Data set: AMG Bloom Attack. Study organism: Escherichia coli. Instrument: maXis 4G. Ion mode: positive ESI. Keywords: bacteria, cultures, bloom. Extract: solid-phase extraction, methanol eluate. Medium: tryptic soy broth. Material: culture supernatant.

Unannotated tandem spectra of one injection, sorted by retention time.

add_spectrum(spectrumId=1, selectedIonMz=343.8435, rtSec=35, peak_list=[(343.8446, 273), (323.1783, 64), (322.8460, 125), (320.1507, 129), (288.1489, 163), (266.1625, 88), (245.1286, 60), (244.1647, 429), (240.1251, 115), (226.1534, 63), (226.1285, 76), (217.1315, 97), (184.1079, 83), (147.1118, 216), (130.0846, 145), (129.1011, 285), (120.0793, 144), (115.0846, 69), (111.0735, 80), (110.0706, 1000), (93.0433, 70), (84.0797, 577)])

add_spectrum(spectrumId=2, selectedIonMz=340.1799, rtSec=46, peak_list=[(324.1501, 76), (323.1457, 510), (305.1364, 158), (299.1708, 74), (288.1103, 197), (271.1783, 52), (266.1242, 394), (249.0969, 174), (245.1322, 87), (244.1294, 792), (227.1022, 361), (221.1024, 87), (186.0891, 50), (176.0827, 71), (155.0921, 436), (147.0770, 401), (138.0678, 54), (130.0501, 149), (111.0746, 61), (110.0703, 1000), (86.0962, 276), (84.0431, 143)])

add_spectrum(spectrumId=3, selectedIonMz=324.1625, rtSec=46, peak_list=[(301.1610, 185), (292.1640, 572), (273.1394, 148), (272.1349, 1000), (269.1614, 347), (255.1102, 107), (229.1553, 333), (213.0866, 133), (211.0906, 102), (210.0898, 914), (201.0821, 109), (200.1512, 258), (195.0833, 110), (183.1508, 210), (183.1262, 179), (178.0897, 187), (164.0917, 250), (141.1061, 106), (120.0792, 136), (112.0863, 133), (110.0719, 118), (86.0939, 126)])

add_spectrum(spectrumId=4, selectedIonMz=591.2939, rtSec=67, peak_list=[(591.2925, 1000), (582.7853, 45), (582.2861, 72), (518.2648, 46), (517.7668, 58), (474.7518, 55), (474.2449, 56), (425.7231, 47), (424.7211, 64), (361.1981, 42), (333.1445, 74), (332.1451, 281), (251.1498, 123), (244.1312, 129), (240.1347, 40), (239.1492, 43), (223.1551, 189), (187.1069, 36), (185.0908, 48), (178.1333, 125), (129.1018, 63), (110.0706, 184)])

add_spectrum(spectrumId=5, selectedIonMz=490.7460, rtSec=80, peak_list=[(488.2523, 42), (362.1908, 20), (361.6899, 107), (361.1890, 365), (360.6875, 1000), (342.1843, 16), (341.1842, 41), (303.1574, 16), (289.1594, 12), (261.1233, 51), (245.1289, 38), (244.1290, 42), (229.1552, 22), (226.1178, 15), (217.1335, 27), (176.1194, 12), (156.0763, 11), (129.1017, 60), (120.0811, 13), (116.0703, 122), (110.0711, 59), (84.0807, 17)])

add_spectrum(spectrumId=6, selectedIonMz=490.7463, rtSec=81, peak_list=[(488.2505, 35), (361.6911, 80), (361.1895, 362), (360.6881, 1000), (359.1368, 15), (341.1807, 31), (303.1555, 29), (289.1562, 22), (261.1237, 38), (253.1327, 15), (245.1303, 40), (244.1310, 48), (229.1593, 19), (217.1326, 28), (176.1188, 35), (129.1019, 95), (120.0799, 22), (116.0707, 118), (110.0706, 103), (86.0971, 19), (84.0811, 41), (84.0448, 18)])

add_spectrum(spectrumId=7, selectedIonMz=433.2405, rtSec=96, peak_list=[(433.2397, 1000), (416.1909, 26), (338.1944, 22), (336.1858, 128), (289.1112, 34), (280.1682, 22), (259.1150, 24), (239.1382, 110), (237.1218, 36), (235.1053, 61), (233.1300, 21), (231.1163, 63), (229.1396, 23), (187.0838, 22), (175.1220, 21), (159.0921, 86), (138.0514, 81), (136.0757, 38), (129.1017, 64), (120.0795, 193), (110.0717, 39), (86.0958, 77)])

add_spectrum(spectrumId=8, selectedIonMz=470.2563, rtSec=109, peak_list=[(452.2470, 72), (249.0949, 33), (245.1319, 95), (244.1293, 1000), (229.1491, 30), (229.1007, 120), (227.0839, 107), (209.1287, 143), (199.0883, 107), (181.1325, 359), (181.0962, 91), (156.0758, 36), (153.1398, 85), (151.0857, 48), (147.0764, 131), (130.0481, 67), (125.0713, 31), (123.0934, 29), (110.0709, 47), (104.0525, 28), (86.0955, 31), (82.0638, 39)])

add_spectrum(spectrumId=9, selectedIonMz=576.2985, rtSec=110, peak_list=[(576.2963, 602), (468.2439, 157), (428.2144, 373), (420.2248, 120), (419.7197, 266), (363.1792, 138), (350.2049, 157), (331.1600, 359), (315.1730, 135), (314.1700, 1000), (266.1246, 314), (249.0979, 117), (245.1283, 275), (235.1186, 204), (226.1189, 117), (217.1209, 356), (213.1239, 176), (207.1238, 90), (155.0922, 226), (120.0793, 267), (110.0711, 314), (101.0713, 102)])

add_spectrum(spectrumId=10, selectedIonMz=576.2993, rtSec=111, peak_list=[(576.2968, 469), (573.3099, 94), (468.2478, 122), (428.2137, 248), (420.2216, 144), (419.7187, 272), (405.7227, 74), (363.1784, 121), (350.2037, 74), (331.1601, 165), (315.1732, 162), (314.1703, 1000), (266.1251, 292), (249.0981, 77), (245.1288, 220), (235.1190, 162), (226.1192, 77), (217.1193, 384), (213.1250, 88), (155.0924, 220), (120.0799, 122), (110.0702, 270)])

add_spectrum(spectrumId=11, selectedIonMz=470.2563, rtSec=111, peak_list=[(468.2698, 25), (452.2498, 66), (249.1019, 32), (245.1326, 98), (244.1288, 1000), (229.1579, 38), (229.1002, 86), (227.0847, 149), (209.1275, 116), (199.0897, 97), (182.1383, 34), (181.1334, 312), (181.0977, 83), (171.0941, 34), (153.1392, 38), (151.0846, 57), (147.0757, 130), (139.0849, 28), (130.0483, 41), (123.0897, 53), (110.0688, 29), (86.0967, 28)])

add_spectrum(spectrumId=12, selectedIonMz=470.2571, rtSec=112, peak_list=[(468.2802, 25), (452.2532, 59), (245.1332, 105), (244.1298, 1000), (229.1537, 20), (229.0999, 79), (227.0863, 117), (209.1290, 114), (199.0915, 81), (182.1347, 21), (181.1340, 276), (181.0970, 45), (171.0970, 23), (153.1394, 54), (151.0872, 49), (147.0754, 107), (139.0889, 22), (130.0519, 52), (125.0724, 18), (123.0904, 52), (110.0714, 41), (86.0969, 25)])

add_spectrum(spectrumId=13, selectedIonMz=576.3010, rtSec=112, peak_list=[(576.2997, 566), (573.3132, 73), (468.7482, 96), (468.2459, 132), (428.2146, 102), (420.2200, 117), (419.7184, 289), (405.7240, 46), (363.1796, 88), (350.2046, 44), (331.1618, 108), (315.1734, 174), (314.1713, 1000), (266.1248, 226), (249.0988, 62), (245.1278, 101), (235.1185, 139), (217.1192, 251), (207.1228, 46), (155.0924, 137), (120.0804, 53), (110.0712, 199)])

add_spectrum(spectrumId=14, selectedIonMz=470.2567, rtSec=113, peak_list=[(468.2825, 29), (453.2517, 27), (452.2501, 67), (306.1795, 31), (245.1329, 146), (244.1293, 1000), (243.1327, 21), (229.1529, 45), (229.1004, 57), (227.0850, 112), (209.1281, 115), (199.0895, 81), (182.1364, 37), (181.1334, 309), (181.0978, 45), (153.1364, 39), (151.0865, 39), (147.0753, 107), (139.0841, 27), (130.0497, 52), (123.0920, 36), (110.0700, 23)])

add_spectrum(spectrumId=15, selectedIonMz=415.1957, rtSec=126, peak_list=[(408.2074, 54), (407.2081, 160), (379.2131, 59), (355.1782, 52), (314.2053, 85), (282.1506, 58), (273.1443, 71), (244.1407, 111), (239.1010, 82), (227.1141, 349), (217.1527, 51), (199.1058, 60), (197.1297, 55), (185.0941, 80), (171.1129, 67), (157.0961, 54), (137.0765, 84), (136.0756, 1000), (129.1010, 70), (119.0493, 75), (110.0713, 117), (86.0967, 136)])

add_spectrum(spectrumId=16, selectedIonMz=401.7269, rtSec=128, peak_list=[(396.2601, 124), (299.2083, 293), (282.1819, 40), (281.1962, 103), (271.2131, 45), (261.1245, 99), (247.1454, 42), (245.1328, 102), (244.1295, 1000), (233.1289, 92), (227.1030, 172), (200.1402, 53), (183.1494, 75), (182.1302, 51), (181.1328, 98), (155.1178, 65), (147.0762, 320), (136.0753, 253), (130.0499, 138), (129.1022, 217), (84.0806, 480), (84.0442, 54)])

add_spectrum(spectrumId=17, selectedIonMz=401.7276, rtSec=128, peak_list=[(396.2607, 118), (338.8490, 48), (300.2126, 40), (299.2089, 253), (282.1829, 44), (281.1980, 84), (261.1234, 92), (245.1334, 95), (244.1299, 1000), (233.1290, 80), (227.1040, 165), (200.1402, 47), (183.1493, 65), (182.1307, 46), (181.1344, 97), (155.1178, 66), (147.0764, 305), (136.0759, 241), (130.0496, 127), (129.1016, 183), (115.0868, 44), (84.0806, 413)])

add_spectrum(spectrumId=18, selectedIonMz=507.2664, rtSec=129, peak_list=[(507.2668, 1000), (498.2583, 28), (488.2903, 34), (438.7371, 36), (395.2046, 44), (385.6894, 27), (377.1942, 63), (371.6906, 34), (266.1631, 109), (248.1498, 31), (245.1709, 31), (244.1657, 338), (240.1346, 35), (226.1544, 48), (181.0975, 41), (147.1132, 62), (138.0667, 32), (130.0865, 34), (129.1028, 126), (120.0793, 35), (110.0710, 476), (84.0807, 134)])

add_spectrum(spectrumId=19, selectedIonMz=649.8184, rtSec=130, peak_list=[(649.8182, 834), (542.2649, 82), (541.7623, 139), (493.7395, 101), (493.2375, 211), (413.1607, 170), (388.1700, 73), (363.1766, 111), (349.1612, 128), (315.1741, 187), (314.1708, 1000), (310.1411, 80), (285.1023, 207), (266.1237, 104), (235.1183, 197), (221.1034, 274), (217.1176, 448), (207.1248, 81), (193.1089, 98), (166.0612, 74), (155.0927, 78), (110.0705, 132)])

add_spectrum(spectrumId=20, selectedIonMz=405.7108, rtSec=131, peak_list=[(405.7111, 56), (397.1973, 41), (391.1964, 73), (292.1308, 64), (245.1322, 63), (244.1296, 425), (240.1340, 35), (239.1506, 34), (227.1028, 42), (181.0976, 137), (147.0767, 115), (147.0441, 127), (137.0785, 81), (136.0755, 1000), (130.0491, 50), (129.1020, 133), (120.0799, 64), (119.0488, 89), (101.0708, 32), (91.0533, 73), (84.0799, 63), (84.0441, 40)])

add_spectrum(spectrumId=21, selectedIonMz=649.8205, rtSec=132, peak_list=[(649.8190, 816), (542.2657, 105), (541.7645, 130), (494.2362, 77), (493.7380, 102), (493.2375, 220), (413.1612, 112), (388.1695, 78), (363.1797, 79), (349.1646, 76), (315.1740, 164), (314.1719, 1000), (285.1017, 135), (266.1254, 73), (235.1185, 135), (221.1036, 197), (217.1190, 402), (207.1226, 59), (193.1074, 70), (166.0609, 64), (155.0926, 66), (110.0710, 110)])

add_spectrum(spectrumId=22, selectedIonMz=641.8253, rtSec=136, peak_list=[(641.8251, 650), (534.2711, 78), (533.7686, 146), (485.7424, 92), (485.2423, 196), (397.1660, 227), (391.1745, 55), (380.1738, 71), (363.1794, 106), (315.1751, 139), (314.1728, 1000), (302.1472, 56), (269.1087, 396), (266.1270, 116), (252.0821, 80), (241.1146, 66), (235.1193, 191), (217.1191, 413), (207.1248, 81), (166.0622, 125), (155.0928, 66), (110.0715, 146)])

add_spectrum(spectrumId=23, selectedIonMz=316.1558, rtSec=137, peak_list=[(273.1294, 103), (272.1274, 1000), (255.1015, 65), (230.1506, 36), (229.1479, 346), (227.1065, 67), (213.0805, 100), (202.0859, 51), (201.1171, 157), (200.1447, 160), (197.1229, 65), (195.0704, 44), (188.0884, 193), (183.1430, 45), (183.1184, 119), (157.1046, 35), (155.1121, 37), (141.0974, 43), (112.1082, 37), (112.0833, 117), (104.0492, 160), (86.0939, 44)])

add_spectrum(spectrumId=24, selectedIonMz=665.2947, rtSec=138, peak_list=[(665.2950, 210), (663.3045, 395), (662.8027, 619), (662.3096, 54), (605.2747, 68), (464.2075, 57), (463.2059, 245), (436.2136, 63), (435.2102, 226), (366.1550, 83), (301.1490, 52), (300.1465, 304), (244.1216, 88), (235.1113, 53), (229.1114, 353), (204.0992, 99), (203.0966, 1000), (201.1174, 111), (136.0712, 170), (129.0987, 52), (110.0680, 88), (86.0932, 99)])

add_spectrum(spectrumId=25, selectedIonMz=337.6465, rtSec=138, peak_list=[(330.1437, 13), (268.1401, 46), (261.0986, 147), (246.1114, 14), (245.1090, 102), (244.1056, 1000), (234.1089, 29), (233.1054, 208), (227.0813, 126), (172.0985, 14), (171.0960, 162), (147.0623, 225), (144.1064, 47), (143.1039, 734), (137.0660, 15), (136.0621, 147), (130.0370, 181), (116.0588, 12), (115.0758, 31), (102.0447, 13), (101.0619, 15), (84.0362, 78)])

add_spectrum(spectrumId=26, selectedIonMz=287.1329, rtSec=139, peak_list=[(263.1132, 23), (217.1129, 39), (215.1130, 53), (214.1087, 686), (197.0841, 84), (187.1188, 30), (186.1172, 272), (169.0920, 184), (157.0925, 42), (156.0806, 32), (155.0659, 73), (152.0665, 23), (142.0832, 323), (140.0683, 27), (127.0744, 160), (120.0688, 149), (117.0617, 55), (116.0587, 1000), (113.0601, 55), (112.0759, 153), (98.0506, 27), (86.0882, 30)])

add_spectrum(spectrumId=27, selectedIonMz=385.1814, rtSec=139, peak_list=[(385.1814, 194), (367.1733, 21), (340.1757, 14), (339.1835, 54), (286.1292, 18), (273.1190, 72), (272.1161, 591), (268.1218, 77), (255.0930, 13), (254.1083, 23), (226.1175, 16), (217.1083, 13), (216.1064, 152), (215.1039, 1000), (171.0844, 47), (169.1059, 51), (156.0587, 14), (155.0555, 178), (143.0940, 22), (128.0680, 11), (127.0653, 200), (86.0820, 102)])

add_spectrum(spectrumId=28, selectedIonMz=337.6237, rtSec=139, peak_list=[(268.1223, 34), (262.0845, 18), (261.0805, 142), (245.0919, 120), (244.0890, 1000), (234.0936, 27), (233.0900, 212), (227.0652, 110), (171.0841, 177), (147.0522, 206), (144.0961, 53), (143.0941, 798), (136.0529, 114), (130.0284, 174), (120.0606, 37), (116.0519, 21), (115.0665, 35), (110.0545, 18), (101.0537, 21), (91.0392, 21), (86.0830, 26), (84.0307, 88)])

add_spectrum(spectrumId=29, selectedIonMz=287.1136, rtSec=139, peak_list=[(217.0987, 59), (215.1001, 72), (214.0952, 750), (197.0727, 83), (186.1041, 222), (169.0800, 112), (157.0828, 53), (156.0688, 91), (155.0579, 72), (154.0711, 29), (142.0744, 385), (141.0917, 22), (127.0657, 96), (120.0605, 216), (117.0540, 60), (116.0507, 1000), (113.0529, 33), (112.0681, 174), (110.0539, 37), (97.0609, 28), (86.0814, 65), (84.0662, 26)])

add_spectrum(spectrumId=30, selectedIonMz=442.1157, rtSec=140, peak_list=[(253.0700, 163), (245.0203, 456), (244.0707, 127), (235.0647, 216), (231.0455, 210), (227.0146, 143), (217.0327, 323), (203.0553, 920), (199.0255, 189), (185.0495, 222), (181.0178, 150), (176.0786, 127), (168.0254, 127), (140.0379, 248), (129.0719, 475), (116.0436, 790), (110.0455, 1000), (102.0314, 367), (101.0467, 183), (86.0762, 713), (84.0602, 189), (84.0250, 741)])

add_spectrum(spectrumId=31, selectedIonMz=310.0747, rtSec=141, peak_list=[(310.0748, 26), (300.0829, 32), (286.0808, 78), (245.0892, 112), (245.0591, 111), (244.0929, 1000), (226.0873, 110), (218.0719, 23), (217.0687, 171), (201.0469, 24), (199.0572, 34), (181.0456, 23), (147.0685, 182), (130.0475, 120), (129.0629, 103), (120.0448, 207), (116.0343, 50), (106.0164, 40), (105.0237, 48), (104.0215, 815), (101.0772, 24), (84.0555, 178)])

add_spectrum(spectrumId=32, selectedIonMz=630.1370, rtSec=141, peak_list=[(630.1369, 1000), (628.1736, 30), (627.1844, 60), (391.0808, 72), (387.0875, 45), (369.0824, 49), (309.0986, 28), (304.0747, 27), (272.0547, 30), (245.0590, 76), (244.0564, 610), (240.0624, 89), (227.0378, 65), (222.0578, 39), (217.0565, 35), (183.0932, 27), (147.0322, 205), (130.0106, 74), (129.0631, 240), (120.0450, 82), (86.0700, 28), (84.0552, 47)])

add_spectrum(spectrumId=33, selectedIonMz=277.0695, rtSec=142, peak_list=[(245.0458, 65), (244.0412, 609), (228.0232, 75), (227.0208, 343), (212.0710, 194), (211.0671, 875), (197.0945, 91), (197.0554, 146), (190.0688, 118), (183.0832, 448), (181.0696, 84), (169.0732, 258), (147.0222, 301), (136.0266, 170), (130.0023, 512), (129.0560, 133), (115.0448, 158), (101.0336, 107), (98.0235, 109), (86.0649, 1000), (84.0492, 193), (84.0132, 494)])

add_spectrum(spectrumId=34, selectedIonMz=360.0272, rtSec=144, peak_list=[(360.0272, 295), (330.0449, 33), (262.9856, 34), (251.0329, 36), (245.0145, 99), (230.0506, 79), (229.0476, 1000), (228.9928, 97), (228.0278, 34), (223.0508, 27), (217.0326, 140), (201.0122, 101), (200.0465, 126), (183.0616, 25), (181.0148, 27), (129.0412, 38), (120.0244, 61), (116.0163, 57), (110.0197, 75), (104.0035, 208), (86.0557, 135), (84.0427, 32)])

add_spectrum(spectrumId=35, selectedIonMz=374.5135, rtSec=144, peak_list=[(260.9682, 35), (245.0337, 129), (244.0515, 1000), (242.9665, 36), (233.9888, 36), (232.9864, 390), (226.0493, 79), (217.0323, 178), (214.9845, 98), (185.0053, 338), (168.0050, 54), (167.0032, 642), (147.0436, 136), (140.0043, 36), (130.0253, 64), (129.0412, 65), (122.0025, 38), (120.0239, 72), (104.0036, 94), (102.0068, 88), (84.0413, 80), (84.0046, 75)])

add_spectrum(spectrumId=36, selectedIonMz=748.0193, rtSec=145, peak_list=[(748.0194, 1000), (746.0054, 756), (682.0391, 63), (642.0403, 69), (488.0593, 52), (472.0214, 73), (283.9905, 61), (260.9680, 79), (258.9546, 92), (245.0549, 52), (245.0130, 52), (244.0514, 444), (232.9862, 106), (226.0487, 64), (218.0350, 46), (217.0314, 270), (194.9836, 52), (185.0058, 79), (167.0039, 142), (147.0435, 115), (130.0254, 49), (129.0405, 59)])

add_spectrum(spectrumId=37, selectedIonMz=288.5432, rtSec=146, peak_list=[(252.0349, 64), (251.0325, 377), (224.0508, 37), (223.0504, 322), (211.0452, 18), (206.0325, 29), (183.0639, 25), (179.0530, 19), (178.0497, 247), (161.0334, 37), (155.0201, 11), (138.0010, 32), (117.0179, 30), (116.0158, 650), (111.0208, 56), (110.0192, 1000), (95.0152, 29), (93.0003, 20), (87.0590, 12), (86.0557, 229), (83.0210, 29)])

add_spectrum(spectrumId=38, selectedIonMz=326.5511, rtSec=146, peak_list=[(311.0669, 24), (310.0663, 141), (245.0168, 104), (244.0141, 1000), (226.9956, 165), (214.0613, 24), (213.0593, 187), (211.0439, 37), (198.0365, 24), (197.0354, 168), (191.0572, 47), (186.0801, 46), (185.0777, 423), (183.0622, 31), (170.0560, 19), (169.0540, 242), (147.0066, 248), (129.9879, 151), (115.0321, 31), (101.0233, 24), (86.0557, 360), (84.0043, 77)])

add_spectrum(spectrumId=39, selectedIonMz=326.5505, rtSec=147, peak_list=[(311.0681, 29), (310.0652, 145), (245.0157, 114), (244.0135, 1000), (226.9951, 149), (214.0606, 19), (213.0594, 178), (211.0446, 34), (198.0338, 26), (197.0351, 159), (191.0561, 48), (186.0799, 41), (185.0773, 410), (183.0623, 24), (170.0573, 19), (169.0533, 227), (147.0065, 213), (129.9877, 126), (115.0316, 33), (101.0223, 21), (86.0553, 339), (84.0043, 62)])

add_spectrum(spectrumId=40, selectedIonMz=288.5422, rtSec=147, peak_list=[(252.0330, 67), (251.0313, 417), (224.0522, 51), (223.0496, 389), (211.0451, 21), (206.0316, 28), (183.0628, 27), (181.0234, 15), (179.0523, 25), (178.0495, 258), (161.0320, 36), (155.0181, 13), (138.0004, 34), (117.0179, 43), (116.0153, 656), (111.0206, 50), (110.0188, 1000), (95.0150, 35), (93.0007, 27), (87.0597, 12), (86.0552, 235), (83.0206, 40)])

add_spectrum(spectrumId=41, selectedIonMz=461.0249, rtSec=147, peak_list=[(360.0248, 14), (316.0387, 13), (252.0353, 13), (251.0318, 93), (246.9923, 13), (245.0133, 19), (232.9841, 46), (230.0486, 105), (229.0463, 1000), (223.0502, 46), (211.0446, 16), (206.0061, 15), (205.0035, 148), (183.0632, 24), (178.0488, 45), (157.0226, 110), (120.0246, 28), (116.0149, 13), (110.0189, 116), (104.0031, 23), (101.0216, 20), (86.0558, 31)])

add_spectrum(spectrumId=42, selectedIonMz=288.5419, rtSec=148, peak_list=[(252.0334, 58), (251.0310, 447), (224.0521, 44), (223.0495, 393), (211.0455, 18), (206.0308, 35), (183.0619, 26), (181.0219, 17), (179.0517, 26), (178.0492, 278), (161.0327, 37), (155.0182, 13), (138.0004, 41), (117.0180, 42), (116.0150, 731), (111.0208, 52), (110.0186, 1000), (95.0145, 36), (93.0006, 23), (87.0577, 12), (86.0551, 230), (83.0205, 39)])

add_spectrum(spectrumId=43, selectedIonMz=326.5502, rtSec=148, peak_list=[(310.0662, 154), (245.0146, 117), (244.0131, 1000), (226.9952, 157), (213.0585, 158), (211.0441, 47), (198.0343, 28), (197.0353, 162), (191.0560, 34), (186.0798, 55), (185.0768, 483), (183.0618, 33), (169.0534, 270), (147.0060, 235), (129.9886, 145), (128.0457, 65), (116.0156, 26), (115.0319, 33), (101.0223, 25), (87.0588, 30), (86.0555, 359), (84.0037, 67)])

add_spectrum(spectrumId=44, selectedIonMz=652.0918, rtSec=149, peak_list=[(652.0912, 168), (553.0725, 13), (441.0429, 89), (440.0404, 380), (427.0523, 24), (410.0893, 38), (409.0860, 169), (381.1040, 46), (311.0658, 21), (310.0648, 122), (245.0139, 120), (244.0127, 1000), (229.0450, 15), (226.9946, 30), (213.0576, 85), (211.0432, 16), (197.0344, 100), (185.0765, 74), (169.0528, 117), (147.0058, 110), (129.9875, 37), (86.0548, 25)])

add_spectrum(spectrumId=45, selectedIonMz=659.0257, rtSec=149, peak_list=[(659.0258, 226), (560.0027, 37), (512.0427, 15), (491.0056, 20), (490.0034, 150), (489.0012, 548), (416.0379, 35), (415.0359, 130), (391.9939, 33), (388.0572, 19), (387.0548, 77), (268.0375, 91), (245.9990, 111), (244.9970, 1000), (244.0129, 16), (218.0329, 33), (217.0301, 220), (171.0313, 55), (169.0161, 43), (143.0494, 43), (141.0343, 28), (120.0230, 58)])

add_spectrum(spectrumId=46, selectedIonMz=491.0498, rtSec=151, peak_list=[(344.0154, 36), (263.0121, 58), (245.0099, 14), (236.0352, 12), (235.0308, 98), (230.0470, 108), (229.0445, 1000), (226.9938, 10), (217.0295, 13), (199.0120, 11), (183.0613, 12), (137.0128, 18), (136.0099, 255), (120.0225, 19), (118.9913, 19)])

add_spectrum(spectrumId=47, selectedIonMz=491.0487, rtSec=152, peak_list=[(373.9913, 17), (344.0143, 56), (263.0121, 55), (246.0120, 28), (245.0104, 182), (236.0341, 12), (235.0302, 91), (231.0467, 13), (230.0463, 99), (229.0441, 1000), (226.9922, 18), (217.0292, 34), (211.0405, 10), (199.0121, 13), (183.0593, 12), (153.9993, 31), (137.0122, 20), (136.0098, 259), (120.0223, 68), (118.9915, 15), (91.0093, 13), (86.0540, 13)])

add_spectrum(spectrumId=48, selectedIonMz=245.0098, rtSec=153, peak_list=[(245.0095, 1000), (217.0266, 144), (200.0135, 13), (173.0300, 16), (172.0292, 56), (155.0022, 51), (153.9982, 460), (152.9910, 79), (148.0061, 28), (147.0031, 10), (137.0040, 21), (130.9856, 28), (126.0151, 10), (125.0085, 16), (121.0256, 16), (120.0225, 428), (105.0191, 15), (103.0048, 26), (98.0115, 51), (91.0091, 8), (86.0550, 32), (82.0247, 8)])

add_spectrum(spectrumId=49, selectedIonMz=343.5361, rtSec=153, peak_list=[(311.0331, 77), (243.0170, 91), (230.0462, 97), (229.0434, 1000), (217.0273, 60), (215.0278, 55), (214.0251, 420), (197.0076, 111), (186.0439, 227), (183.0602, 46), (169.0254, 223), (157.0323, 89), (156.0186, 171), (155.0048, 105), (154.0234, 52), (142.0281, 239), (127.0237, 126), (120.0221, 126), (116.0134, 95), (115.0317, 51), (112.0324, 194), (86.0545, 134)])

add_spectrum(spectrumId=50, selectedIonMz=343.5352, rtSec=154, peak_list=[(311.0333, 109), (310.0512, 55), (230.0462, 74), (229.0426, 1000), (217.0264, 79), (216.0303, 55), (214.0251, 389), (197.0060, 98), (186.0436, 181), (183.0611, 93), (169.0256, 205), (157.0308, 88), (156.0176, 145), (155.0080, 100), (142.0540, 87), (142.0283, 361), (127.0245, 138), (120.0222, 132), (116.0130, 153), (112.0325, 136), (110.0164, 51), (86.0549, 141)])

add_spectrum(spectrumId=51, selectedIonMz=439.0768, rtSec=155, peak_list=[(439.0769, 702), (342.0684, 19), (327.0498, 48), (326.0485, 330), (325.0717, 76), (324.0701, 580), (296.0895, 39), (255.0461, 13), (230.0458, 46), (229.0425, 386), (213.0516, 20), (212.0437, 111), (211.0411, 1000), (184.0632, 40), (183.0597, 449), (125.9927, 33), (116.0136, 172), (98.0114, 37), (87.0566, 18), (86.0541, 317)])

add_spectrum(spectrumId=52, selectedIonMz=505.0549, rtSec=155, peak_list=[(277.0199, 35), (250.0413, 17), (249.0372, 96), (230.0449, 115), (229.0426, 1000), (183.0596, 16), (137.0117, 18), (136.0088, 211), (118.9906, 15), (86.0538, 57)])

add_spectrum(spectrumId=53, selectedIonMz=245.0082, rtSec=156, peak_list=[(245.0081, 1000), (227.9914, 6), (218.0264, 11), (217.0269, 84), (200.0089, 8), (197.0318, 6), (172.0269, 37), (154.9997, 27), (153.9977, 317), (152.9913, 39), (148.0019, 11), (137.0031, 9), (130.9831, 15), (126.0142, 12), (125.0081, 7), (121.0241, 39), (120.0215, 495), (103.0044, 12), (99.0152, 7), (98.0122, 98), (91.0097, 13), (86.0526, 5)])

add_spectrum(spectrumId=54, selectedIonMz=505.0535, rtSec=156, peak_list=[(468.0164, 34), (339.0372, 26), (277.0185, 42), (249.0387, 107), (231.0471, 13), (231.0022, 21), (230.0463, 118), (230.0008, 271), (229.0420, 1000), (226.0071, 69), (215.0343, 16), (212.9823, 35), (198.0275, 25), (197.0307, 27), (183.0571, 20), (137.0112, 16), (136.0084, 211), (132.9938, 13), (118.9897, 21), (116.0135, 22), (115.0298, 15), (86.0538, 86)])

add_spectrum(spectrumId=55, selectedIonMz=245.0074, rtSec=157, peak_list=[(245.0071, 1000), (218.0267, 17), (217.0260, 64), (199.0238, 10), (197.0377, 11), (173.0294, 7), (172.0299, 36), (154.9999, 52), (153.9970, 283), (152.9930, 41), (148.0025, 21), (137.0083, 12), (135.9893, 7), (130.9847, 11), (125.9786, 7), (125.0089, 7), (121.0227, 59), (120.0209, 555), (103.0047, 8), (98.0114, 96), (91.0085, 18), (86.0530, 20)])

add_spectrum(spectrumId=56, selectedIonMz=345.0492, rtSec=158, peak_list=[(330.0309, 28), (324.0657, 28), (252.0270, 123), (251.0259, 761), (234.0082, 58), (230.0440, 72), (229.0414, 592), (224.0457, 74), (223.0452, 503), (217.0428, 61), (211.0377, 39), (206.0245, 42), (183.0595, 73), (179.0483, 40), (178.0452, 307), (165.9791, 91), (137.9963, 55), (116.0127, 252), (111.0181, 49), (110.0161, 1000), (92.9983, 27), (86.0536, 239)])

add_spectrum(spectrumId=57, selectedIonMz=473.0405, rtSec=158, peak_list=[(473.0408, 66), (377.0381, 14), (376.0368, 65), (342.0117, 12), (263.0075, 11), (246.0091, 16), (245.0069, 112), (230.0433, 112), (229.0408, 1000), (218.0287, 23), (217.0253, 160), (183.0582, 16), (120.0205, 65), (86.0538, 12)])

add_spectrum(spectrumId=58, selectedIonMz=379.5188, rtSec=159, peak_list=[(373.9824, 132), (345.0123, 130), (344.0111, 819), (326.0119, 188), (316.0089, 132), (268.0321, 518), (246.0100, 105), (245.0059, 750), (229.0044, 330), (226.9902, 618), (218.0286, 132), (217.0251, 965), (199.0077, 260), (194.0269, 139), (183.0213, 158), (171.0277, 554), (169.0121, 133), (143.0464, 583), (120.0205, 451), (118.0270, 1000), (102.0038, 467), (84.0023, 257)])

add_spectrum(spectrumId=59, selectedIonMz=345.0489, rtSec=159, peak_list=[(330.0266, 48), (261.0010, 23), (252.0271, 95), (251.0247, 882), (234.0061, 69), (230.0446, 74), (229.0400, 606), (224.0439, 50), (223.0444, 549), (217.0405, 52), (211.0395, 24), (206.0287, 34), (183.0581, 59), (179.0490, 40), (178.0450, 299), (165.9787, 79), (148.0011, 33), (137.9965, 53), (116.0122, 435), (111.0193, 48), (110.0159, 1000), (86.0531, 226)])

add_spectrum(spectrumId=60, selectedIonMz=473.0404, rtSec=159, peak_list=[(473.0409, 82), (377.0396, 13), (376.0362, 59), (342.0137, 15), (263.0057, 11), (246.0075, 14), (245.0071, 124), (231.0457, 10), (230.0436, 104), (229.0407, 1000), (218.0285, 22), (217.0251, 173), (183.0582, 18), (120.0208, 66), (86.0530, 20)])
